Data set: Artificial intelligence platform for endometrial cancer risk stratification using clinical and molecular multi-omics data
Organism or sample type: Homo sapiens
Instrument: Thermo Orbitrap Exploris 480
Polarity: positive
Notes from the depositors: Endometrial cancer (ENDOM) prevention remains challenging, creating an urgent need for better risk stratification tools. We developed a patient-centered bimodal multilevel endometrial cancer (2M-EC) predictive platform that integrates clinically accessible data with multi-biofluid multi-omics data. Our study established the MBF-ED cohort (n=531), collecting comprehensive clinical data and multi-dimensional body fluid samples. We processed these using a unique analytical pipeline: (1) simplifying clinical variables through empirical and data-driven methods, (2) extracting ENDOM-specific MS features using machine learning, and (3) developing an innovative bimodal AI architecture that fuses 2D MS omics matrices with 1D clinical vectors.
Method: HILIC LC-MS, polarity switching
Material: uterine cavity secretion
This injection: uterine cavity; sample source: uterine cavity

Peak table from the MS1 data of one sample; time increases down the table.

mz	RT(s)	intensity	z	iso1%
779.791	553	2.8e6	-	-
952.410	553	2.6e6	3	93
1071.585	553	2.5e6	-	-
857.570	553	2.5e6	-	-
714.559	553	2.4e6	3	70
714.809	553	2.2e6	-	-
1071.461	553	2.1e6	-	-
952.854	553	2.1e6	-	-
1071.336	553	2.0e6	2	71
779.882	553	1.4e6	-	-
779.974	553	1.4e6	-	-
955.075	553	1.0e6	-	-
859.768	553	9.9e5	-	-
781.607	553	9.9e5	-	-
779.245	553	9.4e5	-	-
955.297	553	8.8e5	-	-
1074.583	553	8.6e5	-	-
714.392	553	8.1e5	-	-
191.077	553	7.1e5	-	-
1071.086	553	6.7e5	1	84
781.790	553	6.5e5	-	-
953.187	553	6.5e5	-	-
715.145	553	6.2e5	-	-
781.881	553	6.2e5	-	-
859.967	553	5.8e5	-	-
716.475	553	5.8e5	-	-
781.334	553	5.0e5	-	-
955.520	553	4.7e5	-	-
1076.580	553	3.9e5	2	188
952.299	554	1.7e6	3	169
857.069	554	1.0e6	-	-
857.870	554	9.7e5	-	-
857.969	554	8.1e5	-	-
781.698	554	6.5e5	-	-
955.407	554	4.0e5	-	-
714.642	555	2.7e6	-	-
779.336	555	1.8e6	-	-
857.169	555	1.7e6	2	124
1071.710	555	1.6e6	-	-
1074.208	555	1.5e6	-	-
1074.083	555	1.4e6	-	-
954.852	555	1.2e6	-	-
859.668	555	1.0e6	-	-
1071.959	555	1.0e6	-	-
131.090	555	9.3e5	-	-
716.557	555	7.2e5	-	-
859.366	555	6.1e5	2	117
780.065	555	4.0e5	-	-
714.476	555	1.3e6	-	-
954.963	555	1.3e6	-	-
130.097	555	1.1e6	-	-
859.568	555	1.1e6	-	-
1076.956	555	9.9e5	-	-
781.516	555	9.2e5	-	-
1073.958	555	9.0e5	2	122
781.426	555	7.7e5	-	-
954.742	555	7.7e5	-	-
955.186	555	7.7e5	-	-
715.060	555	7.5e5	-	-
1076.830	555	7.1e5	2	65
1074.832	555	4.9e5	-	-
1073.833	555	4.3e5	-	-
1076.706	555	4.1e5	2	211
1074.333	556	1.3e6	-	-
112.087	557	5.4e5	-	-
716.641	557	5.2e5	-	-
113.071	557	4.4e5	-	-
72.044	557	3.8e5	-	-
189.160	559	4.9e6	1	10
287.244	559	6.3e5	-	-
422.128	561	3.8e5	-	-
260.197	562	1.4e6	1	15
776.572	565	3.8e5	-	-
161.128	565	1.7e6	1	9
102.055	565	1.1e6	-	-
578.294	565	4.8e5	-	-
188.176	569	7.2e5	-	-
298.187	570	1.3e6	1	15
239.114	571	5.6e5	-	-
279.686	572	8.1e5	2	42
175.144	575	1.8e6	1	10
119.081	575	4.8e5	-	-
104.071	579	8.0e5	-	-
578.628	579	5.1e5	-	-
225.207	579	4.7e5	-	-
179.129	580	4.2e5	-	-
70.065	584	6.4e5	-	-
359.124	586	4.0e5	-	-
281.049	587	5.8e5	-	-
369.249	589	1.6e6	1	22
106.086	589	4.2e5	-	-
118.086	589	4.9e6	-	-
97.076	589	1.1e6	-	-
72.081	590	1.1e6	-	-
104.107	591	7.0e5	-	-
306.243	592	4.6e5	1	23
310.235	593	9.1e5	1	21
843.249	593	6.3e5	1	68
83.060	594	2.0e6	-	-
132.077	594	9.0e5	-	-
122.081	594	5.0e5	-	-
89.060	594	4.8e5	-	-
96.044	594	4.1e5	-	-
179.118	594	3.9e5	-	-
208.170	595	3.6e6	-	-
125.071	595	8.9e5	-	-
657.203	595	7.7e5	-	-
614.181	596	2.0e6	1	37
711.156	596	4.2e5	-	-
237.196	597	6.9e5	-	-
209.173	597	5.3e5	-	-
181.170	597	4.0e5	-	-
169.134	598	3.0e6	-	-
663.453	600	4.0e5	-	-
252.171	601	6.5e5	1	16
304.300	603	3.3e6	-	-
600.468	603	3.2e6	1	34
644.494	603	3.0e6	-	-
556.441	603	3.0e6	-	-
688.520	603	2.8e6	1	36
512.415	603	2.7e6	-	-
732.546	603	2.5e6	1	39
776.572	603	2.0e6	1	42
468.389	603	1.6e6	-	-
820.598	603	1.4e6	1	49
628.499	603	1.1e6	-	-
672.526	603	1.1e6	-	-
584.472	603	1.1e6	-	-
716.551	603	1.0e6	-	-
760.578	603	9.1e5	-	-
424.363	603	7.8e5	-	-
363.310	603	5.5e5	-	-
74.096	605	2.0e6	-	-
120.081	605	4.8e5	-	-
128.953	613	4.3e5	-	-
128.953	615	4.7e5	-	-
74.096	618	2.5e6	-	-
74.096	625	3.3e6	-	-
128.953	625	4.3e5	-	-
118.086	647	4.7e5	-	-
128.953	647	4.4e5	-	-
144.927	649	6.5e5	-	-
83.060	650	5.4e5	-	-
130.159	651	6.2e5	-	-
160.901	653	6.6e5	-	-
102.128	660	3.3e6	-	-
83.060	660	5.6e5	-	-
83.060	675	5.5e5	-	-
102.128	678	3.7e6	-	-
102.128	682	3.8e6	-	-
99.055	684	4.4e5	-	-
83.060	688	5.4e5	-	-
114.066	692	5.9e5	-	-
83.060	695	5.4e5	-	-
99.055	695	4.9e5	-	-
99.055	704	5.2e5	-	-
102.128	705	4.7e6	-	-
83.060	705	5.6e5	-	-
102.128	709	4.7e6	-	-
83.060	709	5.3e5	-	-
114.066	709	5.2e5	-	-
83.060	713	5.4e5	-	-
